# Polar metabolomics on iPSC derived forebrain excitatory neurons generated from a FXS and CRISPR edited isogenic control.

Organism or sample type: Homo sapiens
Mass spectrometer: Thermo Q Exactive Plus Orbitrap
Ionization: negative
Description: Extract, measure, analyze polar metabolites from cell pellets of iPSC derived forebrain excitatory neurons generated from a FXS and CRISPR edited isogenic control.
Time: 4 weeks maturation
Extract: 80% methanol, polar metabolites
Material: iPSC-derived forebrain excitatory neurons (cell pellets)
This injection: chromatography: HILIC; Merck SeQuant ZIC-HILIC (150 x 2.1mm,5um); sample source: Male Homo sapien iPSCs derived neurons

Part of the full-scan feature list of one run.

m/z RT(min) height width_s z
93.033 11.65 4.3e5 7 -
91.029 11.65 3.6e5 6 -
106.040 11.79 4.0e6 50 -
83.024 11.79 6.7e5 20 -
121.051 11.79 5.5e5 12 -
130.086 11.87 5.6e5 6 -
80.964 11.87 2.9e5 10 -
93.033 11.89 4.2e5 16 -
91.029 11.89 3.7e5 7 -
121.051 11.99 3.1e5 7 -
130.086 12.01 5.0e5 10 -
93.033 12.01 4.2e5 6 -
106.040 12.04 2.5e6 10 -
107.035 12.08 2.8e6 12 1
118.040 12.08 6.6e5 46 1
121.051 12.08 6.0e5 13 1
91.029 12.08 5.8e5 15 -
130.040 12.08 5.5e5 46 -
105.045 12.08 3.9e5 16 -
83.024 12.11 5.4e5 9 -
134.046 12.11 3.0e5 68 -
80.964 12.13 2.9e5 7 -
130.086 12.16 5.6e5 7 -
89.023 12.16 4.7e5 73 -
80.964 12.25 3.1e5 16 -
91.029 12.28 5.1e5 10 1
93.033 12.28 4.4e5 13 -
78.958 12.35 1.2e6 64 -
91.029 12.42 3.7e5 6 -
130.086 12.45 5.5e5 26 -
196.894 12.45 3.3e5 33 -
106.040 12.47 3.5e6 19 -
83.024 12.47 8.2e5 35 -
107.035 12.57 2.6e6 33 -
109.039 12.57 1.2e6 177 -
122.035 12.57 6.5e5 45 1
136.051 12.57 5.3e5 51 1
134.035 12.57 5.2e5 58 1
121.051 12.57 5.2e5 39 -
120.056 12.57 5.0e5 46 -
121.040 12.57 3.0e5 60 -
198.078 12.57 2.5e5 46 -
130.086 12.69 5.2e5 10 -
91.029 12.71 6.6e5 9 -
145.097 12.71 4.2e5 13 1
82.040 12.71 2.7e5 58 -
320.062 12.74 5.4e6 13 1
302.052 12.74 3.5e6 12 1
240.051 12.74 8.4e5 13 1
110.024 12.74 2.9e5 12 -
145.097 12.79 4.5e5 16 -
83.024 12.86 5.5e5 4 -
130.086 12.86 5.4e5 7 -
93.033 12.93 3.8e5 6 -
130.086 13.03 5.2e5 29 -
93.033 13.05 4.2e5 15 -
117.927 13.05 2.4e5 33 -
83.024 13.13 8.2e5 9 -
136.051 13.13 5.1e5 29 1
89.023 13.13 4.9e5 87 -
82.028 13.13 4.1e5 100 -
81.044 13.13 3.4e5 80 -
82.040 13.13 2.6e5 49 -
80.964 13.15 3.1e5 61 -
106.040 13.17 3.8e6 42 -
91.029 13.17 5.7e5 9 -
121.051 13.17 5.1e5 16 1
105.045 13.17 4.0e5 86 -
134.046 13.17 3.1e5 12 -
173.104 13.27 8.4e5 23 1
93.033 13.27 4.1e5 10 -
83.024 13.29 5.2e5 7 -
91.029 13.29 4.1e5 7 -
121.051 13.32 3.5e5 7 -
78.958 13.44 7.2e5 9 -
83.024 13.44 5.5e5 9 -
91.029 13.44 4.3e5 12 -
93.033 13.44 4.1e5 12 -
76.969 13.46 3.1e5 205 -
78.958 13.63 7.2e5 22 -
91.029 13.66 6.7e5 9 -
121.051 13.68 6.5e5 10 -
83.024 13.68 6.1e5 10 -
134.035 13.68 5.6e5 54 -
130.040 13.68 5.5e5 13 1
150.066 13.68 3.3e5 57 -
81.044 13.68 2.4e5 42 -
130.086 13.83 4.4e5 9 -
134.046 13.83 3.1e5 38 -
91.029 13.85 5.1e5 7 1
106.040 13.88 3.8e6 35 -
83.024 13.88 6.3e5 13 1
121.051 13.88 4.9e5 15 1
93.033 13.97 4.4e5 9 -
130.086 13.97 4.3e5 4 -
78.958 14.00 6.6e5 22 -
80.964 14.02 3.1e5 7 -
89.023 14.04 4.7e5 28 -
93.033 14.09 4.1e5 9 -
83.024 14.17 7.1e5 12 -
91.029 14.17 5.3e5 6 -
121.051 14.17 4.0e5 10 -
82.028 14.17 3.0e5 17 -
108.019 14.17 2.7e5 19 -
83.024 14.26 6.5e5 15 -
91.029 14.26 4.3e5 6 -
134.046 14.26 3.0e5 9 -
82.028 14.26 2.7e5 12 -
93.033 14.34 4.3e5 10 -
91.029 14.38 3.9e5 6 -
120.056 14.38 2.8e5 12 1
76.969 14.43 3.1e5 84 -
130.086 14.50 4.0e5 7 -
93.033 14.53 4.2e5 13 -
134.046 14.53 3.1e5 20 -
83.024 14.55 6.4e5 10 -
108.019 14.55 2.4e5 13 -
106.040 14.58 4.2e6 20 -
131.035 14.58 9.3e5 13 1
122.035 14.58 6.6e5 48 1
148.051 14.58 6.6e5 113 -
91.029 14.58 5.5e5 10 -
136.051 14.58 5.0e5 83 -
121.051 14.58 4.8e5 33 -
134.035 14.58 4.8e5 25 -
149.046 14.58 2.4e5 26 -
120.056 14.60 5.3e5 16 -
90.008 14.60 4.9e5 13 -
202.073 14.60 2.7e5 15 -
83.024 14.65 5.4e5 7 -
93.033 14.80 4.0e5 13 -
91.029 14.80 4.0e5 6 -
83.024 14.84 5.8e5 9 -
130.086 14.84 3.8e5 7 -
121.051 14.84 3.8e5 4 -
120.055 14.84 3.0e5 13 -
90.008 14.84 2.8e5 9 -
134.894 14.84 2.6e5 38 -
134.046 14.92 2.9e5 16 -
130.086 14.96 3.7e5 9 -
78.958 14.99 5.1e5 39 -
91.029 14.99 4.1e5 7 -
83.024 15.11 7.4e5 13 -
91.029 15.11 6.2e5 10 -
121.051 15.11 5.0e5 13 -
93.033 15.21 4.3e5 22 -
106.040 15.26 5.1e6 23 -
83.024 15.26 1.1e6 23 1
91.029 15.26 7.5e5 12 1
136.051 15.26 7.0e5 28 1
134.035 15.26 6.8e5 17 1
121.051 15.26 6.4e5 20 1
120.056 15.26 5.1e5 28 1
82.028 15.26 4.8e5 28 -
121.040 15.26 3.9e5 20 -
134.046 15.26 3.2e5 26 -
76.969 15.26 2.7e5 41 -
134.894 15.35 2.6e5 57 -
134.046 15.42 3.1e5 9 -
93.033 15.45 4.0e5 6 -
87.044 15.45 2.4e5 44 -
93.033 15.57 4.4e5 10 -
134.046 15.57 3.0e5 9 -
91.029 15.59 5.3e5 7 -
134.035 15.59 4.4e5 15 -
130.086 15.62 4.3e5 54 1
78.958 15.62 4.2e5 6 -
93.033 15.69 4.5e5 6 1
136.050 15.69 4.3e5 7 -
78.958 15.69 4.2e5 6 -
83.024 15.72 7.2e5 22 -
91.029 15.81 5.6e5 13 -
121.051 15.81 5.5e5 23 -
120.056 15.81 3.7e5 29 -
89.023 15.84 5.0e5 109 -
134.046 15.84 3.2e5 7 -
78.958 15.88 4.0e5 13 -
91.029 16.03 5.5e5 6 -
83.024 16.17 1.0e6 17 1
91.029 16.17 7.0e5 9 -
134.035 16.17 6.5e5 22 1
93.033 16.17 4.3e5 32 -
76.969 16.17 3.0e5 35 -
134.046 16.22 3.2e5 23 -
134.894 16.22 3.0e5 26 -
91.029 16.27 5.8e5 16 -
134.035 16.32 5.1e5 12 -
